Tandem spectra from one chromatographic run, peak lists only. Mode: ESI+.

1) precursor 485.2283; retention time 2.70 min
Top (over 70%): 482.266
High (30 to 70%): 483.268
Mid (10 to 30%): 423.229
Low (up to 10%): 180.103,181.109,294.147,295.152,408.202,424.232,467.219,468.229,469.215,481.263,485.224

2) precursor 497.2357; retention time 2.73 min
Top (over 70%): 495.242,497.236
Low (up to 10%): 89.058,111.042,113.065,133.083,207.056,249.114,305.158,393.210,407.192,419.222,437.238

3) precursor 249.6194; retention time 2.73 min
Top (over 70%): 227.104
High (30 to 70%): 205.092,207.054
Mid (10 to 30%): 145.017,161.065,163.029,181.037,183.077,189.044,233.069
Low (up to 10%): 148.057,174.073,196.086,205.037

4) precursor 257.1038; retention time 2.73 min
Top (over 70%): 257.104
High (30 to 70%): 147.039
Mid (10 to 30%): 89.061,116.964,138.034,146.042,160.046,179.000,182.061,204.072,205.015,234.093,235.093
Low (up to 10%): 160.990

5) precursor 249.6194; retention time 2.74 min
Top (over 70%): 227.103
High (30 to 70%): 205.089,207.055,233.072
Mid (10 to 30%): 145.016,161.063,163.027,181.039,183.080,189.044,196.083
Low (up to 10%): 139.049,219.079,228.108

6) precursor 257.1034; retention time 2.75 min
Top (over 70%): 257.106
High (30 to 70%): 147.036,160.046,182.059,205.089,227.100
Mid (10 to 30%): 89.059,139.051,161.065,168.050,189.041,196.083,204.075,235.092

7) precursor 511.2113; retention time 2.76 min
Top (over 70%): 509.222,511.216
Low (up to 10%): 145.019,207.052,251.077,275.024,275.077,451.209,452.227,463.081,467.227,489.182,491.276,509.134

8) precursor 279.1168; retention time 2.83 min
Top (over 70%): 279.116
High (30 to 70%): 147.037,160.044
Mid (10 to 30%): 139.037,178.997,182.060,183.077,189.045,204.071,205.017,226.083,227.109,251.083,256.108

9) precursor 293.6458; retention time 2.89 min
Top (over 70%): 271.131
High (30 to 70%): 163.028,207.055,251.080,277.097
Mid (10 to 30%): 145.018,161.067,181.037,183.079,189.043,196.087,218.100,233.070,249.119

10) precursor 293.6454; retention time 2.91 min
Top (over 70%): 271.131
High (30 to 70%): 207.055,233.071,251.081,277.096
Mid (10 to 30%): 89.060,145.016,161.066,163.029,183.076,189.041,196.086,205.089,218.099

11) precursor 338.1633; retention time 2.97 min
Top (over 70%): 338.164
Mid (10 to 30%): 89.059,111.047,335.658
Low (up to 10%): 83.049,101.055,113.058,133.082,160.060,175.093,214.104,278.093,323.170,336.159

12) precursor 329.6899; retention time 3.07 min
Top (over 70%): 89.059
High (30 to 70%): 133.085,144.076,166.090
Mid (10 to 30%): 134.094,177.112,188.103,221.141,232.130
Low (up to 10%): 131.071,210.110,277.088,283.183,295.098

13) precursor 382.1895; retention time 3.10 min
Top (over 70%): 382.189
Low (up to 10%): 89.059,100.048,133.085,155.072,177.113,303.140,347.167,349.186,351.198,371.196,371.699,379.677,380.187

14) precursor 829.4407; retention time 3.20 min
Top (over 70%): 829.441
Low (up to 10%): 89.061,133.087,134.090,177.111,808.474,809.467,825.487,826.490,827.493

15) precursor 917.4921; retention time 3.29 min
Top (over 70%): 917.492
Low (up to 10%): 89.059,99.044,127.042,133.086,134.086,155.069,177.112,199.096,567.799,686.210,896.510,913.543,914.534

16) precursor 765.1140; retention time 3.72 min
Top (over 70%): 89.060,133.087
High (30 to 70%): 177.111
Mid (10 to 30%): 87.044,239.152,283.182,287.150,327.199,437.240,481.265,503.302,758.094,762.736
Low (up to 10%): 175.096

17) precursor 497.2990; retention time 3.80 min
Top (over 70%): 215.127
High (30 to 70%): 89.060,133.085,479.286
Mid (10 to 30%): 155.100,177.112,216.134,221.142,259.151,303.182,497.298
Low (up to 10%): 146.094,347.202,480.289

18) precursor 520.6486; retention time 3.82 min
Top (over 70%): 89.059,133.085,177.112
High (30 to 70%): 124.080,155.098
Mid (10 to 30%): 80.054,102.068,144.077,146.093,166.090,199.125,221.141
Low (up to 10%): 87.043,243.151

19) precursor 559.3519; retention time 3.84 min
Top (over 70%): 215.128
Mid (10 to 30%): 89.060,216.131,259.155,523.309,541.321,559.351
Low (up to 10%): 125.097,133.087,177.112,303.180,347.207,524.313,542.327

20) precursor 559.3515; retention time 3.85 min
Top (over 70%): 215.128
Mid (10 to 30%): 133.087,216.130,259.154,523.309,541.319,557.307,559.355
Low (up to 10%): 89.060,303.177,347.205,524.313,542.328,557.641

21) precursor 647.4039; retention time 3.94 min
Top (over 70%): 215.128
High (30 to 70%): 647.405
Mid (10 to 30%): 89.060,133.087,216.130,259.156,303.181,611.362,629.371,630.379
Low (up to 10%): 177.113,197.118,217.129,347.210

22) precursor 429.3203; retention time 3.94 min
Top (over 70%): 429.319
High (30 to 70%): 128.070
Mid (10 to 30%): 129.071,189.129,199.142,271.208,273.225,303.156,349.202,415.227,427.244
Low (up to 10%): 100.074,157.103,202.086

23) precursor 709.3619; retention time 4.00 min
Top (over 70%): 709.362
Low (up to 10%): 89.060,155.066,173.080,374.900,461.322,478.813,495.241,593.700,597.080,649.217,651.362,652.373,707.391

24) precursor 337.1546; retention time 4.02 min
Top (over 70%): 337.157
High (30 to 70%): 294.112
Mid (10 to 30%): 295.108,307.114,308.124
Low (up to 10%): 121.099,145.089,182.096,233.085,233.119,236.073,250.128,252.099,292.130

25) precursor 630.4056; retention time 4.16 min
Top (over 70%): 199.131
High (30 to 70%): 630.406
Mid (10 to 30%): 89.060,133.088
Low (up to 10%): 155.099,168.100,177.112,195.083,200.138,229.143,434.211,530.345,595.371,596.370

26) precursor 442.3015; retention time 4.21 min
Top (over 70%): 143.107
Mid (10 to 30%): 144.110,425.272,426.284,442.302
Low (up to 10%): 89.061,133.090,161.132,177.113,271.207,272.195,275.183,427.297,428.317

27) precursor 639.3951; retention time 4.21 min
Top (over 70%): 199.131
Mid (10 to 30%): 177.111,636.376
Low (up to 10%): 109.099,133.083,201.142,235.120,266.169,331.216,357.224,587.247,602.792,635.359,637.374

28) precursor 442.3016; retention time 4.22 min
Top (over 70%): 143.107
Mid (10 to 30%): 271.205,425.270,426.298,442.298
Low (up to 10%): 128.957,133.084,144.110,161.133,233.158,336.187,427.308,428.321,440.243

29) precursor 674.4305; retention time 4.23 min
Top (over 70%): 199.134,674.436
Mid (10 to 30%): 89.060,102.068,133.087
Low (up to 10%): 97.063,221.135,335.163,408.750,419.235,507.280,615.204,639.389,640.400

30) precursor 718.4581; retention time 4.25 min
Top (over 70%): 199.133,718.453
High (30 to 70%): 89.060,133.086,200.139
Mid (10 to 30%): 177.113,243.163,267.176,323.200,331.210,341.222,359.229,716.443
Low (up to 10%): 87.043

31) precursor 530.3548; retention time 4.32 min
Top (over 70%): 143.107
High (30 to 70%): 513.325,530.358
Mid (10 to 30%): 144.104,514.326
Low (up to 10%): 89.058,133.087,146.093,177.113,246.981,250.107,265.168,275.188,512.351

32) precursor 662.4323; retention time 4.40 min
Top (over 70%): 143.106,662.427
Mid (10 to 30%): 89.059,133.088,177.112,645.390
Low (up to 10%): 125.078,142.960,144.112,480.189,551.305,556.640,646.409,660.385

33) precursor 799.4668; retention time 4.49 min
Top (over 70%): 799.466
Mid (10 to 30%): 133.086
Low (up to 10%): 77.020,131.089,143.070,143.111,181.047,202.155,289.132,306.191,385.096,429.117,679.352,743.423

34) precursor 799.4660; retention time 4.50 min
Top (over 70%): 799.468
Mid (10 to 30%): 133.101,183.138,223.165,390.385,411.138,473.144,741.983,797.334
Low (up to 10%): 143.104,195.077,237.155,287.149,795.545

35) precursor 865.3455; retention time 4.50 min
Top (over 70%): 865.336
Mid (10 to 30%): 141.056,155.070,177.058,181.111,193.050,237.076,728.866
Low (up to 10%): 199.127,277.089,479.255,483.770,491.805,649.409

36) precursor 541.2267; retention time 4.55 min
Top (over 70%): 541.227
Mid (10 to 30%): 89.058,97.065,215.131,221.142,223.165,301.144,305.151,406.208,421.190,448.303,482.211,538.790,539.281

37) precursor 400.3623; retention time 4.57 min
Top (over 70%): 400.357
Mid (10 to 30%): 398.344
Low (up to 10%): 127.875,144.119,205.155,207.094,209.122,241.087,243.101,296.170,310.235,350.971,377.004,398.182

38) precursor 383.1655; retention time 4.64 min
Top (over 70%): 381.188,383.168
High (30 to 70%): 367.227
Mid (10 to 30%): 87.045,161.134,321.170,349.219
Low (up to 10%): 121.066,121.099,147.082,261.145,263.124,323.150,331.204

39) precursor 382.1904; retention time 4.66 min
Top (over 70%): 382.192
High (30 to 70%): 261.147,321.168
Mid (10 to 30%): 83.012,87.043,161.135,322.175,323.148,337.216
Low (up to 10%): 121.101,198.102,257.170,299.200,379.298

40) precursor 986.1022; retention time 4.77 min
Top (over 70%): 409.235
High (30 to 70%): 387.255,410.240
Mid (10 to 30%): 323.239,369.242,388.255,795.467,796.490,811.445,812.445
Low (up to 10%): 404.284,425.199,602.350,773.498

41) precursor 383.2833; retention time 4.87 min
Top (over 70%): 171.138
Mid (10 to 30%): 365.253
Low (up to 10%): 133.085,172.142,366.258

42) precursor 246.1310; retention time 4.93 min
Top (over 70%): 246.131
High (30 to 70%): 171.140
Mid (10 to 30%): 163.029,181.036,183.079,207.053
Low (up to 10%): 126.043,133.067,152.066,172.140,180.030,182.044,205.035,233.070

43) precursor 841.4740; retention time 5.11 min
Top (over 70%): 841.478
Mid (10 to 30%): 199.131
Low (up to 10%): 147.124,389.271,411.252,413.268,449.286,453.181,455.301,456.311,464.253,661.289,838.543,839.487

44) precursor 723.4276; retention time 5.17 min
Top (over 70%): 411.252
High (30 to 70%): 412.254
Mid (10 to 30%): 721.435
Low (up to 10%): 89.056,133.087,199.141,254.828,279.262,335.216,389.264,413.257,415.318,427.212,429.258

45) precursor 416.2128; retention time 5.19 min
Top (over 70%): 119.085
Mid (10 to 30%): 120.089,135.080
Low (up to 10%): 133.067,136.085,159.116,175.154,233.196,271.207,281.008,312.164,391.143,409.168,412.218

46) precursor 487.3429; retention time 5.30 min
Top (over 70%): 485.323
High (30 to 70%): 173.135,444.138
Mid (10 to 30%): 121.099,145.107,147.118,149.133,171.118,175.149,188.148,317.246,318.209,421.119,485.268

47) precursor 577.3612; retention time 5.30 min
Top (over 70%): 577.356
Low (up to 10%): 119.085,133.050,169.131,199.132,319.204,339.256,366.184,391.262,538.220,574.367,574.920,575.338,575.382

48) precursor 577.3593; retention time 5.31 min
Top (over 70%): 577.358
Mid (10 to 30%): 83.050,167.109,173.096,207.064,237.154,257.190,317.217,419.231,421.243,501.322,574.315,575.317,575.370

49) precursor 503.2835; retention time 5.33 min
Top (over 70%): 503.283
Mid (10 to 30%): 501.305
Low (up to 10%): 123.057,123.116,135.118,185.130,201.171,223.170,229.169,247.176,299.155,307.198,427.227,435.145

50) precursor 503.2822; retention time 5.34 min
Top (over 70%): 503.281
Mid (10 to 30%): 501.299
Low (up to 10%): 149.095,185.083,241.149,247.167,265.180,269.210,399.232,427.228,457.276,458.163,487.263,500.246

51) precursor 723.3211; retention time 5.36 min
Top (over 70%): 357.279
High (30 to 70%): 415.280,721.429,723.322
Mid (10 to 30%): 133.088,171.078,177.124,339.260,358.285,376.284,433.296,663.307
Low (up to 10%): 121.102,358.188

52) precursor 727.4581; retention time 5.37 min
Top (over 70%): 415.283
High (30 to 70%): 433.292
Mid (10 to 30%): 323.262,416.287,725.331
Low (up to 10%): 124.088,133.086,225.170,357.279,417.287,434.298,607.299,665.308,724.320

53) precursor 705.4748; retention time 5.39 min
Top (over 70%): 357.279
Mid (10 to 30%): 355.265,358.282
Low (up to 10%): 119.083,149.133,189.163,215.181,229.197,247.170,261.184,339.264,359.283,373.274,375.291

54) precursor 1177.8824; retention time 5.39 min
Top (over 70%): 357.279
High (30 to 70%): 785.592
Mid (10 to 30%): 358.282,375.289,786.596
Low (up to 10%): 125.059,155.071,229.194,247.170,359.286,376.292,785.529,787.594,788.607

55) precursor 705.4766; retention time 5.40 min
Top (over 70%): 357.279
High (30 to 70%): 355.263,373.273
Mid (10 to 30%): 161.133,337.254,358.285
Low (up to 10%): 171.121,207.140,209.155,225.163,319.241,338.259,339.264,356.268

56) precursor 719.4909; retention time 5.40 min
Top (over 70%): 357.278
High (30 to 70%): 355.266,358.278,373.274
Mid (10 to 30%): 337.256,356.267,375.285,717.443
Low (up to 10%): 121.100,159.117,195.134,374.281,411.326,645.323

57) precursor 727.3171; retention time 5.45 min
Top (over 70%): 725.339,727.319
High (30 to 70%): 667.288
Mid (10 to 30%): 169.103,286.190,323.256,545.276,607.280,665.324,666.323
Low (up to 10%): 119.084,155.090,413.272,487.231

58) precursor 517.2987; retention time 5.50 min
Top (over 70%): 517.298
Mid (10 to 30%): 199.168
Low (up to 10%): 131.087,161.129,176.118,263.210,271.229,312.184,321.253,369.132,455.177,501.298,514.306,515.263

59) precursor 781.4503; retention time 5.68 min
Top (over 70%): 781.456
Mid (10 to 30%): 171.136,777.494,779.509
Low (up to 10%): 141.054,199.172,201.113,214.167,423.216,458.327,611.311,660.376,701.395,755.333

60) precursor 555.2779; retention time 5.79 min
Top (over 70%): 555.281
Mid (10 to 30%): 133.083,171.134,211.127,347.246,435.267,493.280,495.255,512.345,552.303,553.285,553.325
Low (up to 10%): 87.041,177.115

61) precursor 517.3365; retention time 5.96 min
Top (over 70%): 517.334
Low (up to 10%): 89.058,163.143,171.138,177.112,199.067,243.131,263.199,441.289,449.160,514.347,515.286,515.323,515.356

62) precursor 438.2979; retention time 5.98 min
Top (over 70%): 266.286,438.294
Mid (10 to 30%): 177.163,178.169,267.291,284.293,364.260,377.230,379.212,395.253,436.237
Low (up to 10%): 83.085,413.274,420.291

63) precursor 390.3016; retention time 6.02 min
Top (over 70%): 390.303
Mid (10 to 30%): 95.087,246.992,252.202,263.204,329.299,333.216,336.262,354.282
Low (up to 10%): 120.081,121.100,149.024,353.286,355.293

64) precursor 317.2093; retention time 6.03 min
Top (over 70%): 317.211
Mid (10 to 30%): 254.244
Low (up to 10%): 94.074,119.086,121.099,125.071,151.145,175.119,271.232,281.267,297.303,300.290,313.798,314.206

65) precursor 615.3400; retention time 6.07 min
Top (over 70%): 199.169
High (30 to 70%): 89.061,255.210,315.233,612.310,613.333
Mid (10 to 30%): 87.043,119.084,121.065,121.102,133.088,146.095,157.102,541.297

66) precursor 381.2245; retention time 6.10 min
Top (over 70%): 381.222
Mid (10 to 30%): 261.184,321.201,341.210,359.219
Low (up to 10%): 83.006,85.101,119.082,131.073,176.015,178.169,263.237,342.135,379.238

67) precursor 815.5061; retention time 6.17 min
Top (over 70%): 227.201,813.010,813.512
High (30 to 70%): 89.059,133.085
Mid (10 to 30%): 87.043,121.064,177.113,247.203,291.232
Low (up to 10%): 144.076,221.137,451.228,811.543

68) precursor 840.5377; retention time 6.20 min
Top (over 70%): 840.538
Low (up to 10%): 227.201,228.205,639.357,836.585,837.506,838.008

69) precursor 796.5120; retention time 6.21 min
Top (over 70%): 796.512
Low (up to 10%): 227.202,228.205,595.329,792.557

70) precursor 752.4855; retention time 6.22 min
Top (over 70%): 752.486
Low (up to 10%): 227.200,228.205,551.304

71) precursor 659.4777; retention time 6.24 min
Top (over 70%): 227.201
Mid (10 to 30%): 228.204,641.449,659.478
Low (up to 10%): 89.060,133.085,177.113,221.139,229.208,359.280,463.252,597.424,642.453,643.457

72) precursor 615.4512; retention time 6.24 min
Top (over 70%): 227.201
Mid (10 to 30%): 228.204,597.421,615.452
Low (up to 10%): 89.059,133.086,177.112,221.138,229.206,419.225,598.425,599.430

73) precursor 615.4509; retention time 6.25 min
Top (over 70%): 227.201
Mid (10 to 30%): 228.205,597.422,615.452
Low (up to 10%): 89.060,133.086,177.112,221.139,229.208,359.279,419.225,553.395,598.425,599.429

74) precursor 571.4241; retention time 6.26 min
Top (over 70%): 227.201
Mid (10 to 30%): 228.204,553.395
Low (up to 10%): 89.060,133.086,177.112,229.207,375.198,554.399,555.400,571.425

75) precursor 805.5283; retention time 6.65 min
Top (over 70%): 805.528
Low (up to 10%): 131.073,133.084,177.114,308.265,325.275,507.281,689.388,729.403,749.421,751.387,801.570,802.579,803.595

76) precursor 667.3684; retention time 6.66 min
Top (over 70%): 667.367
High (30 to 70%): 227.200,665.394
Mid (10 to 30%): 89.060,325.278,487.308,607.343,664.445
Low (up to 10%): 133.088,199.128,427.283,545.353,547.328,664.387

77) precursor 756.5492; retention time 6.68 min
Top (over 70%): 753.403
High (30 to 70%): 307.263,325.274,693.374,754.404,756.547
Mid (10 to 30%): 89.059,227.201,308.261,633.363,694.381
Low (up to 10%): 177.113,573.344,753.476

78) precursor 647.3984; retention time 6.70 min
Top (over 70%): 647.398
Mid (10 to 30%): 645.410
Low (up to 10%): 173.134,228.206,229.202,255.232,285.258,307.267,325.274,345.275,405.310,525.339,644.406,645.354

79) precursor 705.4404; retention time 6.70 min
Top (over 70%): 705.441
Mid (10 to 30%): 184.074
Low (up to 10%): 89.059,124.078,155.098,177.112,227.201,228.202,563.507,701.494,702.491,703.421,703.501,703.575

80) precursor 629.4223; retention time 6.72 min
Top (over 70%): 629.425
Low (up to 10%): 89.061,117.054,133.087,227.201,228.201,255.233,256.235,261.131,311.291,331.167,626.380,627.409,627.720

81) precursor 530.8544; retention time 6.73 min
Top (over 70%): 255.232
Mid (10 to 30%): 89.060,133.085,256.236
Low (up to 10%): 87.044,111.116,188.104,211.202,315.217,522.340,522.844,529.299,529.336,530.854

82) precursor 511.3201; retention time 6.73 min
Top (over 70%): 255.232,511.317
Mid (10 to 30%): 89.060,133.085,256.235
Low (up to 10%): 177.111,211.206,227.198,331.176,500.323,500.827,508.301,508.819,509.300

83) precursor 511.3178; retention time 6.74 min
Top (over 70%): 511.318
High (30 to 70%): 255.232
Mid (10 to 30%): 256.235
Low (up to 10%): 87.044,89.059,95.085,133.087,177.113,211.204,221.139,227.200,232.127,500.327,509.336

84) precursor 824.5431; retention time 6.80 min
Top (over 70%): 824.543
Low (up to 10%): 255.232,256.236,595.330,820.589

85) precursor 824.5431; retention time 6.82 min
Top (over 70%): 824.543
Low (up to 10%): 255.232,256.236,595.330,820.591

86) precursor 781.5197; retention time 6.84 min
Top (over 70%): 779.514
Mid (10 to 30%): 781.520
Low (up to 10%): 551.304

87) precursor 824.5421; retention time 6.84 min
Top (over 70%): 824.543
Low (up to 10%): 255.232,257.240,595.338,820.592

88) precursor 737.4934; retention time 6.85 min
Top (over 70%): 735.487
Mid (10 to 30%): 737.493
Low (up to 10%): 507.278

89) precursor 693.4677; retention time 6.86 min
Top (over 70%): 691.461
Mid (10 to 30%): 693.467
Low (up to 10%): 463.252

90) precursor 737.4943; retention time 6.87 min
Top (over 70%): 735.487
Mid (10 to 30%): 737.494

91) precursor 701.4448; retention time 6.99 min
Top (over 70%): 701.444
Low (up to 10%): 184.075,199.133,215.128,227.200,228.203,229.200,255.239,501.261,513.345,547.308,563.304,698.493,699.502

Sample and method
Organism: Homo sapiens
MS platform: maXis impact HD
Study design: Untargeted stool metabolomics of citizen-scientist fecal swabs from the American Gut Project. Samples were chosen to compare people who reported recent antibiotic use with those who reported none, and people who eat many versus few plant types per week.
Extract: 90% ethanol-water
Method: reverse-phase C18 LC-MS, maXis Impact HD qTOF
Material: stool (fecal swab)
Study: American Gut Phase 1 - Metabolomics
